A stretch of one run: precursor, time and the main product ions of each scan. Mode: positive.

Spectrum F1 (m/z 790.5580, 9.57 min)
(184.073, 100)
(185.076, 11)
(603.535, 16)
(604.537, 9)
(605.548, 17)
(606.551, 8)
(787.602, 5)

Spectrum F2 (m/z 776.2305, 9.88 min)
(184.074, 100)
(223.064, 33)
(281.051, 20)
(285.009, 23)
(299.062, 31)
(355.070, 96)
(356.069, 34)
(359.028, 30)
(371.100, 31)
(429.088, 21)

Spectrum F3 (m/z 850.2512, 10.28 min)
(223.063, 20)
(281.051, 14)
(285.010, 14)
(299.062, 32)
(355.070, 100)
(356.071, 34)
(357.068, 22)
(359.028, 33)
(371.101, 34)
(429.089, 26)

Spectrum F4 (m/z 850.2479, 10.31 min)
(223.065, 13)
(285.011, 19)
(299.061, 29)
(341.018, 16)
(355.071, 100)
(356.069, 41)
(357.068, 18)
(359.028, 28)
(371.101, 30)
(429.087, 21)

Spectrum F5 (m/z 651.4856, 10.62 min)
(198.864, 7)
(284.294, 5)
(634.644, 15)
(635.660, 4)
(649.428, 5)
(649.451, 6)
(649.658, 4)
(651.489, 100)

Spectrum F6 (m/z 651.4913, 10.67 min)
(80.949, 4)
(391.242, 2)
(634.655, 3)
(649.445, 4)
(651.491, 100)

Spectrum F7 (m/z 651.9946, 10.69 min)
(96.922, 3)
(206.894, 3)
(268.300, 3)
(431.295, 3)
(634.655, 4)
(649.452, 5)
(651.990, 100)

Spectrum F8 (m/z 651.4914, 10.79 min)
(80.949, 1)
(158.964, 1)
(169.192, 1)
(184.888, 1)
(196.868, 1)
(264.268, 1)
(295.151, 1)
(369.367, 1)
(649.453, 1)
(651.490, 100)

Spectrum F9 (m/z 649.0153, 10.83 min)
(226.952, 100)
(646.634, 72)

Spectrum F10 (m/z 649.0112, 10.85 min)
(123.038, 82)
(216.922, 100)
(647.324, 99)
(647.412, 93)
(647.459, 99)

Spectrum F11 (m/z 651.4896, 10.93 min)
(80.947, 1)
(85.103, 1)
(169.194, 1)
(649.449, 1)
(651.490, 100)

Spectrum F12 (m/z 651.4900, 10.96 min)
(369.372, 1)
(487.329, 1)
(649.331, 1)
(651.489, 100)

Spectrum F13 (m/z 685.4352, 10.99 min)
(685.435, 100)

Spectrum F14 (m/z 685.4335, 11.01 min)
(685.434, 100)

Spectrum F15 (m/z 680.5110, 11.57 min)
(181.081, 2)
(216.924, 2)
(677.498, 2)
(677.589, 3)
(680.510, 100)

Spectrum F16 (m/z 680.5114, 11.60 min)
(311.293, 1)
(607.385, 2)
(663.451, 2)
(677.405, 2)
(677.591, 4)
(678.588, 1)
(680.512, 100)

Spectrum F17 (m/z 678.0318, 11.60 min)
(123.042, 5)
(253.291, 5)
(262.254, 5)
(264.267, 5)
(267.118, 5)
(495.265, 5)
(620.429, 4)
(675.479, 5)
(675.588, 100)

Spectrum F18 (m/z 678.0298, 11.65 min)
(223.091, 8)
(371.241, 11)
(675.396, 7)
(675.585, 100)

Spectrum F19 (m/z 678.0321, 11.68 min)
(193.086, 10)
(237.109, 16)
(253.287, 13)
(663.445, 13)
(675.590, 100)

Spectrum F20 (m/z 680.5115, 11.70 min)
(80.948, 1)
(99.116, 1)
(123.042, 1)
(181.086, 1)
(269.289, 1)
(369.375, 1)
(677.404, 1)
(677.452, 1)
(678.475, 1)
(680.511, 100)

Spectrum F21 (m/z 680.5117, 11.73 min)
(97.101, 1)
(113.131, 1)
(367.190, 1)
(369.368, 1)
(677.442, 1)
(677.495, 1)
(680.511, 100)

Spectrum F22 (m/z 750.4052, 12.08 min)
(709.379, 100)
(710.383, 49)
(711.380, 54)
(712.381, 19)

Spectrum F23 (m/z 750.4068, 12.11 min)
(709.379, 100)
(710.383, 49)
(711.380, 54)
(712.381, 20)

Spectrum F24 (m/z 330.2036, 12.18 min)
(83.063, 14)
(107.060, 10)
(124.087, 54)
(125.087, 9)
(148.087, 45)
(165.113, 100)
(166.098, 14)
(189.112, 9)
(207.124, 20)
(230.142, 32)

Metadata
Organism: Homo sapiens
Acquired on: maXis
Preparation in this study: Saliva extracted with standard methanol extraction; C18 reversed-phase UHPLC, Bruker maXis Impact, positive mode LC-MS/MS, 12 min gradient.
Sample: time: time point 6; material: saliva; extract: methanol
Project: SEED - Saliva Metabolomics
Keywords: SEED, Saliva
